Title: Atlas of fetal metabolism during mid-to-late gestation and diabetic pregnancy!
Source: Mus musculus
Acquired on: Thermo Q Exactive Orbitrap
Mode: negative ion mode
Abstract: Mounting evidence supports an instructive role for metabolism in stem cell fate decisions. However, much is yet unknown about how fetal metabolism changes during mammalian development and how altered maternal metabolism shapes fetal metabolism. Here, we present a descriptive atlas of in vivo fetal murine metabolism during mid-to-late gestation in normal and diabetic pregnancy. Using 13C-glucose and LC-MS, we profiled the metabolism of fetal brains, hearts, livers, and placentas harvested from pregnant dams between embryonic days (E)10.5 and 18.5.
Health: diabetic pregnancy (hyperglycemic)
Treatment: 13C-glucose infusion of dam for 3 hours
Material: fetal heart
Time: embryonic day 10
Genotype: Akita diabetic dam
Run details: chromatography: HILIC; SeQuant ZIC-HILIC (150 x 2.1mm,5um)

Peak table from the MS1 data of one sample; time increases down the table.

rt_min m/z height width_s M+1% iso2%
15.53 182.981 4.2e4 55 - -
15.53 101.980 4.2e4 23 - -
15.58 182.956 1.1e5 204 - -
15.58 538.820 6.6e4 13 - -
15.58 452.852 5.9e4 13 - -
15.58 558.817 5.8e4 13 - -
15.58 662.771 5.4e4 13 - -
15.58 470.837 5.4e4 13 - -
15.58 442.852 4.8e4 13 - -
15.58 588.793 4.0e4 13 - -
15.58 576.801 3.9e4 13 - -
15.58 611.798 3.3e4 13 - -
15.58 482.828 3.2e4 17 - -
15.64 654.787 2.6e5 32 - -
15.64 760.751 1.5e5 29 - -
15.64 866.716 8.6e4 19 - -
15.64 102.037 8.1e4 531 - -
15.64 243.980 3.0e4 37 - -
15.69 791.739 2.6e5 29 - -
15.69 897.705 2.1e5 26 - -
15.69 802.739 1.9e5 29 - -
15.69 877.707 1.8e5 26 - -
15.69 844.721 1.8e5 29 - -
15.69 696.775 1.8e5 32 - -
15.69 789.404 1.7e5 29 - -
15.69 950.688 8.1e4 19 - -
15.69 182.997 4.2e4 72 - -
15.75 123.004 2.2e5 42 - -
15.75 100.971 1.9e5 46 - -
15.75 182.898 1.0e5 42 - -
15.75 80.964 6.2e4 43 - -
15.81 100.981 3.0e5 32 - -
15.81 140.960 2.5e5 22 - -
15.81 122.947 2.0e5 32 - -
15.81 134.984 1.5e5 70 - -
15.81 189.005 1.4e5 16 - -
15.81 100.970 1.4e5 39 - -
15.81 580.312 1.2e5 22 67 -
15.81 184.976 1.1e5 36 - -
15.81 633.294 1.0e5 26 - -
15.81 772.244 9.6e4 19 - -
15.81 149.977 7.3e4 29 - -
15.81 166.927 5.3e4 29 - -
15.85 228.941 3.4e5 22 - -
15.85 771.742 3.4e5 32 - -
15.85 204.970 3.3e5 22 - -
15.85 122.949 2.7e5 36 - -
15.85 754.082 2.4e5 26 - -
15.85 188.927 2.4e5 29 - -
15.85 122.957 2.4e5 19 - -
15.85 188.903 2.2e5 32 - -
15.85 188.920 2.1e5 16 - -
15.85 228.884 2.0e5 26 - -
15.85 143.031 2.0e5 39 - -
15.85 184.941 1.9e5 25 - -
15.85 163.993 1.9e5 22 - -
15.85 895.366 1.8e5 22 - -
15.85 266.929 1.8e5 36 - -
15.85 601.805 1.8e5 29 - -
15.85 134.972 1.8e5 32 - -
15.85 229.026 1.7e5 29 - -
15.85 400.785 1.5e5 16 - -
15.85 732.092 1.5e5 29 - -
15.85 838.057 1.3e5 22 - -
15.85 860.046 1.3e5 22 - -
15.85 199.955 1.2e5 22 - -
15.85 91.638 1.2e5 16 - -
15.85 983.671 1.1e5 26 - -
15.85 158.988 1.1e5 25 - -
15.85 227.015 1.0e5 22 - -
15.85 228.951 9.5e4 22 - -
15.85 73.726 8.9e4 19 - -
15.85 294.833 8.1e4 15 - -
15.85 246.898 8.0e4 19 - -
15.85 295.041 7.9e4 19 - -
15.85 114.964 7.6e4 32 - -
15.85 140.954 6.4e4 16 - -
15.85 206.990 6.0e4 25 - -
15.85 79.864 4.7e4 16 - -
15.91 295.405 3.7e5 19 - -
15.91 270.942 3.5e5 22 - -
15.91 270.979 3.4e5 22 - -
15.91 303.909 3.4e5 19 - -
15.91 190.954 3.3e5 29 - -
15.91 590.814 3.1e5 19 - -
15.91 383.889 2.9e5 15 - -
15.91 188.957 2.8e5 19 - -
15.91 449.860 2.7e5 19 - -
15.91 122.976 2.7e5 22 - -
15.91 908.706 2.7e5 32 - -
15.91 99.041 2.5e5 29 - -
15.91 183.024 2.4e5 32 - -
15.91 205.006 2.4e5 26 - -
15.91 124.000 2.2e5 32 - -
15.91 389.877 2.2e5 19 - -
15.91 150.961 2.0e5 32 - -
15.91 184.995 1.9e5 26 - -
15.91 250.940 1.8e5 29 - -
15.91 613.298 1.8e5 32 - -
15.91 188.925 1.8e5 22 - -
15.91 683.439 1.8e5 29 - -
15.91 362.891 1.8e5 19 - -
15.91 758.752 1.6e5 22 - -
15.91 873.377 1.6e5 22 - -
15.91 489.853 1.6e5 16 - -
15.91 462.868 1.5e5 19 - -
15.91 100.991 1.5e5 25 - -
15.91 140.983 1.5e5 26 - -
15.91 140.932 1.5e5 22 - -
15.91 749.760 1.5e5 29 - -
15.91 271.938 1.4e5 16 - -
15.91 666.280 1.3e5 29 53 -
15.91 643.796 1.3e5 22 - -
15.91 376.907 1.3e5 22 - -
15.91 372.893 1.3e5 19 - -
15.91 970.680 1.2e5 16 - -
15.91 402.884 1.2e5 19 - -
15.91 321.914 1.2e5 22 - -
15.91 719.262 1.1e5 26 - -
15.91 560.316 1.1e5 16 - -
15.91 109.985 1.1e5 19 - -
15.91 144.994 1.1e5 26 - -
15.91 290.932 9.5e4 26 - -
15.91 83.724 9.0e4 19 - -
15.91 655.288 8.7e4 26 - -
15.91 100.217 8.7e4 16 - -
15.91 621.814 8.6e4 19 - -
15.91 255.943 8.6e4 16 - -
15.91 99.005 8.2e4 39 - -
15.91 438.865 7.7e4 25 - -
15.91 141.000 6.7e4 29 - -
15.91 143.990 6.6e4 25 - -
15.91 91.637 4.9e4 26 - -
15.96 183.983 3.6e5 22 16 -
15.96 182.988 3.6e5 29 - -
15.96 100.981 3.4e5 29 - -
15.96 294.845 3.0e5 19 - -
15.96 294.958 3.0e5 26 - -
15.96 166.932 2.8e5 22 - -
15.96 164.977 2.5e5 29 - -
15.96 334.962 2.5e5 26 - -
15.96 180.960 2.5e5 15 - -
15.96 206.917 2.5e5 42 - -
15.96 296.919 2.2e5 22 - -
15.96 81.990 2.2e5 22 - -
15.96 162.937 2.1e5 19 - -
15.96 310.935 2.0e5 22 - -
15.96 206.939 2.0e5 26 - -
15.96 168.972 2.0e5 32 - -
15.96 165.014 1.8e5 29 - -
15.96 100.989 1.8e5 32 - -
15.96 166.949 1.8e5 25 - -
15.96 131.967 1.7e5 29 - -
15.96 84.989 1.6e5 26 - -
15.96 206.870 1.5e5 22 - -
15.96 294.917 1.5e5 22 - -
15.96 416.899 1.2e5 16 - -
15.96 202.952 1.2e5 26 - -
15.96 286.925 1.0e5 19 - -
15.96 465.856 1.0e5 16 - -
15.96 686.276 9.7e4 29 - -
15.96 227.947 9.1e4 19 - -
15.96 400.654 8.6e4 19 - -
15.96 162.904 8.4e4 22 - -
15.96 139.993 7.7e4 15 - -
15.96 166.986 6.4e4 26 - -
16.01 188.869 3.7e5 26 - -
16.01 100.988 3.5e5 29 - -
16.01 228.839 2.8e5 26 - -
16.01 620.783 2.6e5 13 - -
16.01 567.801 2.6e5 13 - -
16.01 200.957 2.4e5 42 - -
16.01 188.922 2.3e5 29 - -
16.01 673.765 2.1e5 16 - -
16.01 640.779 2.0e5 19 - -
16.01 946.663 2.0e5 16 - -
16.01 726.747 1.8e5 13 - -
16.01 166.899 1.3e5 26 - -
16.01 122.974 1.3e5 32 - -
16.01 248.997 1.3e5 32 - -
16.01 334.733 1.0e5 22 - -
16.01 141.023 9.2e4 29 - -
16.01 180.925 9.0e4 26 - -
16.06 229.022 3.2e5 10 - -
16.06 302.891 3.1e5 16 - -
16.06 734.735 2.9e5 13 - -
16.06 207.027 1.5e5 26 - -
16.06 167.014 1.4e5 26 - -
16.06 185.033 1.4e5 29 - -
16.06 458.832 1.3e5 20 - -
16.06 409.356 1.3e5 19 - -
16.06 606.788 1.2e5 13 - -
16.06 91.244 1.0e5 46 - -
16.06 332.901 9.6e4 29 - -
16.06 524.805 9.1e4 13 - -
16.06 115.000 7.6e4 66 - -
16.12 383.856 2.8e5 16 - -
16.12 578.772 2.8e5 17 - -
16.12 456.858 2.3e5 13 - -
16.12 750.708 2.3e5 13 - -
